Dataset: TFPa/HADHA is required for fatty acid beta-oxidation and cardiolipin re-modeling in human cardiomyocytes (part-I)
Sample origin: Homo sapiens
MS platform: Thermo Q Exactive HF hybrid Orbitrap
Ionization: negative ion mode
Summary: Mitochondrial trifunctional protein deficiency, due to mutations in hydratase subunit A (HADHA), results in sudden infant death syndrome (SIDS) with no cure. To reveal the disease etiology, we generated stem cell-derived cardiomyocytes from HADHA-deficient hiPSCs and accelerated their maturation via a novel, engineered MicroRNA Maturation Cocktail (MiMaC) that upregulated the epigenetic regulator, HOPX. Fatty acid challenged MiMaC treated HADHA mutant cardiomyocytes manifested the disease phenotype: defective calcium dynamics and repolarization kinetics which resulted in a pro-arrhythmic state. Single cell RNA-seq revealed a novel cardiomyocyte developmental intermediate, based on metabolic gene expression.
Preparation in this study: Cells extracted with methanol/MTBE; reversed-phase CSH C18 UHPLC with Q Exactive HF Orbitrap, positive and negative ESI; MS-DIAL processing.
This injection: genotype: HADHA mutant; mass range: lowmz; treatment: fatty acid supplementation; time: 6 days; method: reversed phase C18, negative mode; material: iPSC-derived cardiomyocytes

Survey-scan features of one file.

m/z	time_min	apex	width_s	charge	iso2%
605.4469	8.85	1.4e5	11	-	-
763.5777	8.85	1.3e5	4	-	-
139.0059	8.86	7.4e5	45	-	-
819.6407	8.86	3.6e5	16	1	-
136.8905	8.86	3.2e5	3	-	-
777.5937	8.86	1.9e5	17	-	-
891.6804	8.86	1.2e5	4	-	-
135.8937	8.86	1.2e5	3	-	-
465.3256	8.87	1.4e5	5	-	-
739.5078	8.88	1.7e5	7	-	-
212.0590	8.89	4.1e5	25	-	-
256.0830	8.89	1.4e5	4	-	-
795.5962	8.90	1.4e5	4	-	-
212.0523	8.91	1.9e5	11	-	-
158.9382	8.91	1.6e5	3	-	-
102.9307	8.91	1.5e5	5	-	-
738.5036	8.92	3.8e5	7	2	-
822.6149	8.92	1.3e5	4	-	-
116.9273	8.94	7.2e5	10	-	-
212.0149	8.94	5.2e5	4	-	-
115.9195	8.95	9.9e5	6	-	-
239.0594	8.95	8.7e5	4	-	-
112.9844	8.96	8.9e5	25	-	-
165.0400	8.96	5.3e5	4	-	-
313.0785	8.96	5.2e5	3	1	7
223.0278	8.96	2.2e5	4	-	-
212.0195	8.96	8.5e5	19	-	-
212.0556	8.97	2.5e5	19	-	-
211.2283	8.99	2.1e5	7	-	-
145.0508	8.99	1.6e5	32	-	-
112.9844	9.00	1.0e6	5	-	-
212.9257	9.02	2.0e5	5	-	-
305.0232	9.03	1.4e5	2	-	-
101.9325	9.05	5.7e5	19	-	-
212.1000	9.06	1.2e5	5	-	-
112.9844	9.07	9.0e5	8	-	-
122.0347	9.07	2.0e5	18	-	-
394.2631	9.08	9.8e5	69	-	-
508.3497	9.08	2.0e5	9	1	-
344.9791	9.08	1.6e5	7	-	-
823.6182	9.08	1.4e5	4	-	-
877.6641	9.08	1.3e5	3	-	-
796.5987	9.08	1.3e5	6	-	-
403.3066	9.08	1.3e5	5	-	-
394.2885	9.08	1.3e5	3	-	-
713.4957	9.09	2.5e5	6	2	-
255.0727	9.09	1.5e5	12	-	-
297.2435	9.09	1.4e5	6	-	-
369.1589	9.09	1.2e5	8	-	-
192.9578	9.10	1.3e5	6	-	-
116.9273	9.11	7.8e5	15	-	-
146.0237	9.12	1.4e5	18	-	-
239.0952	9.13	1.3e5	4	-	-
726.5035	9.14	5.0e5	6	2	-
212.0967	9.14	1.5e5	6	-	-
820.6433	9.14	1.5e5	7	-	-
134.8934	9.15	1.2e5	2	-	-
212.0170	9.15	8.4e5	10	-	-
345.1372	9.15	1.3e5	4	-	-
795.5958	9.18	1.7e5	4	-	-
212.9288	9.19	1.6e5	2	-	-
148.0506	9.20	1.5e5	19	-	-
211.2299	9.21	1.8e5	4	-	-
739.5123	9.22	1.4e5	3	2	-
115.9195	9.23	1.0e6	3	-	-
212.1274	9.23	5.4e5	7	1	-
507.3749	9.23	2.6e5	4	1	-
820.6433	9.23	1.9e5	8	-	-
493.3596	9.23	1.8e5	5	-	-
619.4619	9.23	1.4e5	5	-	-
605.4470	9.23	1.3e5	5	-	-
806.6281	9.23	1.3e5	6	-	-
294.1794	9.23	1.2e5	7	-	-
114.9350	9.24	2.4e5	20	-	-
212.0965	9.24	1.7e5	4	-	-
891.6796	9.24	1.4e5	3	-	-
102.9555	9.24	1.4e5	4	-	-
465.3272	9.24	1.2e5	4	-	-
239.0594	9.26	1.0e6	3	-	-
805.6247	9.26	1.7e5	8	-	-
394.2884	9.26	1.3e5	7	-	-
165.0400	9.27	5.2e5	3	-	-
313.0785	9.27	4.8e5	3	1	-
223.0277	9.27	2.4e5	4	-	-
150.0008	9.27	1.6e5	6	-	-
133.0396	9.27	1.2e5	5	-	-
277.0282	9.28	1.5e5	8	-	-
215.8963	9.29	1.6e5	4	-	-
208.3532	9.29	1.4e5	5	-	-
102.9555	9.30	1.5e5	5	-	-
112.9844	9.30	9.8e5	2	-	-
212.9268	9.31	2.3e5	4	-	-
211.2272	9.31	2.3e5	4	-	-
212.0994	9.32	1.4e5	9	-	-
212.0900	9.33	4.6e5	218	-	-
134.0349	9.34	1.9e5	28	-	-
822.6144	9.34	1.5e5	2	-	-
705.5540	9.35	1.3e5	4	-	-
212.1264	9.36	2.0e5	3	-	-
212.0203	9.37	7.1e5	4	-	-
114.9350	9.37	2.4e5	3	-	-
143.9903	9.37	2.1e5	19	-	-
212.0557	9.39	2.7e5	10	-	-
101.9325	9.42	6.5e5	27	-	-
211.2284	9.42	2.0e5	4	-	-
212.9270	9.42	1.9e5	5	-	-
395.2658	9.43	2.0e5	27	-	-
212.1339	9.44	5.3e5	3	-	-
116.9273	9.46	7.7e5	24	-	-
212.0933	9.47	2.5e5	15	-	-
823.6192	9.47	1.4e5	3	-	-
122.0347	9.47	2.0e5	15	-	-
795.5961	9.47	1.2e5	7	-	-
212.0844	9.48	9.3e5	126	-	-
212.0590	9.50	3.5e5	13	-	-
212.0524	9.50	1.4e5	7	-	-
119.9458	9.51	4.4e5	25	-	-
208.3506	9.51	1.5e5	3	-	-
215.8994	9.51	1.5e5	4	-	-
220.0197	9.51	2.4e5	80	-	-
297.2436	9.51	1.2e5	12	-	-
122.0347	9.52	1.6e5	5	-	-
212.9261	9.53	1.9e5	6	-	-
212.1278	9.53	5.1e5	6	-	-
116.9197	9.53	2.0e5	59	-	-
128.0342	9.53	1.4e5	5	-	-
239.0594	9.54	7.6e5	3	-	-
165.0400	9.54	3.9e5	3	-	-
313.0786	9.54	3.7e5	4	1	-
223.0277	9.54	1.8e5	3	-	-
166.9929	9.54	1.3e5	9	-	-
143.9903	9.55	2.8e5	37	-	-
141.0521	9.55	2.8e5	18	-	-
215.8963	9.55	1.4e5	3	-	-
140.9850	9.55	1.2e5	6	-	-
118.0035	9.56	1.6e5	11	-	-
118.9683	9.56	1.4e5	13	-	-
212.1340	9.57	5.7e5	12	1	-
122.0347	9.58	1.8e5	10	-	-
215.0093	9.58	1.2e5	3	-	-
212.0179	9.59	8.0e5	13	-	-
114.9351	9.60	2.4e5	20	-	-
215.8985	9.60	1.5e5	14	-	-
212.0149	9.63	5.3e5	5	-	-
481.3310	9.64	2.3e5	36	-	-
135.0348	9.64	1.8e5	27	-	-
102.9307	9.66	2.0e5	50	-	-
820.6435	9.67	1.8e5	6	-	-
212.9251	9.69	1.4e5	4	-	-
211.2299	9.70	1.4e5	4	-	-
208.3507	9.71	1.5e5	9	-	-
212.0151	9.72	6.2e5	6	-	-
106.0398	9.72	4.3e5	175	-	-
139.0059	9.73	6.1e5	36	-	-
146.0237	9.73	1.3e5	5	-	-
158.9381	9.74	1.6e5	6	-	-
212.0934	9.75	3.3e5	7	-	-
212.0523	9.75	1.8e5	6	-	-
107.0238	9.75	1.7e5	125	-	-
122.0347	9.75	1.3e5	2	-	-
212.1278	9.76	5.0e5	3	-	-
313.0785	9.79	3.1e5	4	1	-
102.9307	9.79	2.0e5	3	-	-
122.0348	9.79	1.9e5	11	-	-
201.0249	9.80	6.2e5	280	-	-
214.0799	9.80	5.7e5	21	-	-
239.0594	9.80	5.6e5	4	-	-
165.0400	9.80	3.3e5	4	-	-
223.0278	9.80	2.1e5	3	-	-
215.9003	9.80	1.4e5	4	-	-
102.9556	9.81	1.8e5	38	-	-
212.9240	9.81	1.2e5	3	-	-
114.9351	9.82	2.3e5	6	-	-
212.0557	9.82	2.3e5	14	-	-
212.0183	9.83	8.3e5	8	-	-
212.9268	9.83	2.2e5	6	-	-
211.2272	9.84	2.0e5	6	-	-
212.1337	9.85	6.4e5	4	1	-
114.9350	9.85	2.1e5	4	-	-
212.0525	9.85	1.4e5	4	-	-
333.1555	9.86	1.4e5	3	-	-
101.9325	9.86	6.6e5	27	-	-
705.5536	9.86	1.5e5	2	-	-
116.9333	9.86	1.2e5	4	-	-
192.9579	9.87	1.7e5	29	-	-
805.6256	9.87	1.4e5	6	1	-
465.3259	9.87	1.3e5	4	-	-
136.0505	9.88	1.2e5	5	-	-
439.2836	9.88	1.2e5	4	-	-
151.0390	9.89	1.2e5	9	-	-
316.9846	9.89	1.2e5	8	-	-
160.9729	9.89	2.6e5	78	-	-
253.2172	9.89	1.2e5	5	-	-
212.0154	9.90	7.2e5	4	1	-
215.8968	9.91	1.6e5	28	-	-
892.6833	9.93	1.5e5	3	-	-
877.6645	9.93	1.5e5	5	-	-
329.1913	9.94	1.5e5	24	-	-
159.9780	9.95	2.4e5	56	-	-
211.2264	9.95	1.5e5	2	-	-
341.1278	9.95	1.3e5	3	-	-
493.3589	9.96	1.8e5	11	-	-
118.9683	9.96	1.7e5	15	-	-
115.0752	9.96	1.5e5	11	-	-
214.0798	9.97	6.3e5	43	-	-
121.9429	9.98	1.9e5	45	-	-
140.9850	9.98	1.3e5	10	-	-
102.9555	9.99	1.7e5	2	-	-
305.0231	9.99	1.3e5	3	-	-
105.0446	9.99	1.2e5	4	-	-
212.0182	10.00	8.2e5	7	-	-
208.3528	10.00	1.6e5	10	-	-
345.1374	10.00	1.3e5	2	-	-
212.1284	10.02	6.9e5	9	-	-
111.0188	10.02	1.3e5	8	-	-
212.9250	10.02	1.6e5	2	-	-
211.2293	10.02	1.6e5	3	-	-
118.0399	10.03	4.1e5	32	-	-
223.0277	10.03	1.7e5	4	-	-
239.0594	10.04	4.9e5	3	-	-
313.0785	10.04	3.0e5	4	-	-
165.0400	10.04	2.7e5	4	-	-
877.6650	10.05	1.5e5	7	-	-
117.9274	10.05	1.3e5	3	-	-
345.1377	10.06	1.3e5	4	-	-
116.9713	10.07	4.0e5	81	-	-
212.0999	10.07	1.5e5	5	-	-
212.0163	10.08	7.8e5	8	-	-
245.0680	10.08	1.6e5	7	-	-
101.9325	10.09	6.3e5	22	-	-
132.0192	10.09	3.5e5	18	-	-
215.8997	10.09	1.4e5	12	-	-
208.3501	10.09	1.4e5	3	-	-
469.2660	10.10	1.7e5	9	-	-
212.0652	10.11	7.9e5	19	-	-
116.9273	10.11	6.7e5	39	-	-
114.9351	10.11	2.5e5	17	-	-
172.9571	10.14	1.3e5	7	-	-
212.0557	10.15	2.3e5	8	-	-
212.9246	10.15	2.2e5	4	-	-
212.1314	10.16	8.3e5	14	1	-
141.0001	10.17	5.7e5	51	-	-
273.9787	10.17	1.2e5	3	-	-
493.3603	10.17	1.7e5	14	-	-
156.9800	10.18	4.3e5	64	-	-
212.0591	10.18	4.1e5	57	-	-
141.0522	10.18	3.1e5	15	-	-
672.4163	10.18	1.3e5	10	-	-
115.9195	10.19	1.0e6	2	-	-
212.1284	10.19	6.5e5	2	-	-
118.0399	10.19	4.1e5	100	-	-
450.3154	10.19	3.8e5	62	-	-
299.0062	10.19	2.3e5	11	-	-
269.2124	10.19	1.6e5	4	-	-
129.0546	10.19	1.4e5	7	-	-
105.0446	10.20	1.4e5	4	-	-
187.0091	10.21	3.5e5	195	-	-
178.9421	10.21	1.3e5	6	-	-
821.6439	10.21	1.2e5	4	-	-
122.0348	10.22	2.1e5	19	-	-
134.0461	10.22	1.4e5	23	-	-
212.1008	10.22	1.2e5	3	-	-
208.3520	10.22	1.6e5	17	-	-
305.0231	10.22	1.3e5	4	-	-
313.0785	10.24	2.7e5	4	-	-
118.0035	10.24	1.4e5	7	-	-
239.0594	10.25	5.2e5	4	-	-
165.0400	10.25	3.1e5	4	-	-
150.0009	10.25	2.1e5	31	-	-
212.0160	10.25	7.6e5	7	1	-
212.1282	10.25	5.7e5	6	-	-
212.0557	10.26	2.7e5	6	-	-
223.0277	10.27	1.7e5	4	-	-
391.1470	10.27	1.3e5	2	-	-
212.1345	10.27	5.3e5	4	-	-
820.6432	10.27	2.3e5	26	-	-
266.9630	10.28	1.2e5	2	-	-
171.0666	10.28	1.2e5	5	-	-
114.9350	10.29	2.2e5	5	-	-
122.0348	10.29	1.6e5	6	-	-
220.9598	10.30	2.1e5	24	-	-
705.5536	10.30	1.5e5	4	-	-
117.0446	10.30	1.4e5	9	-	-
129.0546	10.30	1.4e5	10	-	-
857.7407	10.31	2.0e5	3	1	-
777.5934	10.31	1.7e5	8	1	-
366.9934	10.31	1.3e5	3	-	-
282.2520	10.32	2.1e5	11	-	-
256.0830	10.32	1.4e5	6	-	-
256.9592	10.32	1.3e5	8	-	-
212.1311	10.33	8.1e5	4	-	-
114.9350	10.34	2.2e5	8	-	-
330.9637	10.34	1.3e5	9	-	-
141.0521	10.35	3.8e5	7	-	-
819.6408	10.35	3.4e5	43	-	-
258.2518	10.35	1.9e5	17	-	-
156.9899	10.35	1.9e5	9	-	-
211.2295	10.35	1.9e5	7	-	-
473.2824	10.35	1.4e5	4	-	-
465.3267	10.36	2.6e5	4	-	-
508.3763	10.36	1.5e5	3	-	-
223.9844	10.36	1.3e5	3	-	-
148.0506	10.36	1.6e5	4	-	-
140.9849	10.36	1.5e5	4	-	-
294.1794	10.36	1.4e5	4	-	-
141.0521	10.37	4.4e5	4	-	-
121.9429	10.37	2.4e5	11	-	-
144.0267	10.37	2.0e5	15	-	-
208.3529	10.37	1.6e5	7	-	-
379.1975	10.37	1.5e5	7	-	-
128.0342	10.37	1.3e5	7	-	-
407.1913	10.37	1.3e5	3	-	-
917.7383	10.37	1.3e5	4	1	-
212.0158	10.38	7.0e5	3	-	-
212.1286	10.38	6.8e5	3	-	-
284.9906	10.38	3.9e5	165	-	-
934.7296	10.38	1.7e5	6	-	-
316.9845	10.39	1.2e5	4	-	-
620.4643	10.40	1.3e5	5	-	-
212.0967	10.40	1.3e5	10	-	-
214.0805	10.41	5.7e5	4	-	-
212.9254	10.41	2.1e5	3	-	-
120.0555	10.42	3.8e5	102	-	-
136.0505	10.42	1.3e5	6	-	-
493.3592	10.43	2.0e5	2	-	-
208.3501	10.44	1.4e5	5	-	-
140.9858	10.44	1.3e5	4	-	-
212.0155	10.45	7.5e5	6	1	-
141.0522	10.45	3.9e5	6	-	-
211.2268	10.45	2.2e5	5	-	-
220.0197	10.45	1.8e5	7	-	-
329.1912	10.46	1.3e5	6	-	-
481.3307	10.46	1.3e5	6	-	-
239.0594	10.46	3.8e5	3	-	-
114.9350	10.46	2.4e5	3	-	-
313.0785	10.46	2.4e5	4	-	-
165.0401	10.46	2.2e5	3	-	-
473.2823	10.46	1.6e5	3	-	-
116.9197	10.46	1.5e5	9	-	-
212.1353	10.47	2.4e5	3	-	-
223.0279	10.47	1.4e5	3	-	-
212.1294	10.48	7.7e5	4	-	-
134.0348	10.48	2.3e5	75	-	-
212.0524	10.49	1.8e5	4	-	-
777.5934	10.50	1.6e5	3	-	-
208.3501	10.50	1.5e5	7	-	-
706.5561	10.51	1.2e5	4	-	-
212.0968	10.52	1.3e5	3	-	-
212.1275	10.53	4.8e5	2	-	-
114.9350	10.53	2.1e5	3	-	-
934.7295	10.53	1.9e5	7	-	-
212.9283	10.53	1.2e5	4	-	-
211.2303	10.54	1.3e5	4	-	-
141.0521	10.54	4.2e5	3	-	-
892.6830	10.54	2.7e5	10	-	-
130.0399	10.55	3.0e5	5	-	-
212.1319	10.56	8.5e5	10	-	-
212.0146	10.56	4.1e5	3	-	-
141.0521	10.59	3.3e5	3	-	-
158.9381	10.59	1.4e5	6	-	-
943.7528	10.59	1.4e5	5	-	-
105.0445	10.59	1.2e5	4	-	-
114.9350	10.59	2.3e5	9	-	-
291.0439	10.59	2.1e5	16	-	-
118.9683	10.59	1.7e5	10	-	-
220.0197	10.60	1.6e5	6	-	-
134.0712	10.60	1.3e5	4	-	-
208.3521	10.61	1.6e5	6	-	-
215.8966	10.62	1.5e5	11	-	-
139.0059	10.63	7.1e5	50	-	-
243.9530	10.63	5.1e5	20	-	-
373.0104	10.63	1.6e5	3	-	-
111.0187	10.63	1.5e5	3	-	-
473.2177	10.63	1.2e5	5	-	-
239.0594	10.65	5.3e5	4	-	-
165.0400	10.65	2.9e5	4	-	-
157.9697	10.65	1.7e5	3	-	-
223.0279	10.65	1.6e5	4	-	-
223.9842	10.65	1.2e5	3	-	-
313.0785	10.66	2.9e5	4	-	-
212.9280	10.66	1.3e5	4	-	-
341.1278	10.67	2.1e5	5	-	-
777.5934	10.67	1.7e5	8	-	-
508.3760	10.67	1.6e5	6	-	-
142.0400	10.67	1.6e5	8	-	-
620.4645	10.67	2.2e5	3	-	-
330.9637	10.67	2.1e5	7	-	-
256.9592	10.67	1.9e5	9	-	-
533.4068	10.67	1.4e5	2	-	-
359.1536	10.68	3.2e5	40	-	-
273.9788	10.68	1.4e5	10	-	-
321.1554	10.68	1.3e5	4	-	-
347.1712	10.68	1.3e5	4	-	-
375.2029	10.68	1.3e5	4	-	-
246.0613	10.68	1.2e5	4	-	-
303.2331	10.68	1.2e5	9	-	-
276.9917	10.69	7.3e5	6	-	-
141.0522	10.69	5.1e5	5	-	-
344.9791	10.69	3.7e5	8	-	-
358.9948	10.69	2.7e5	8	-	-
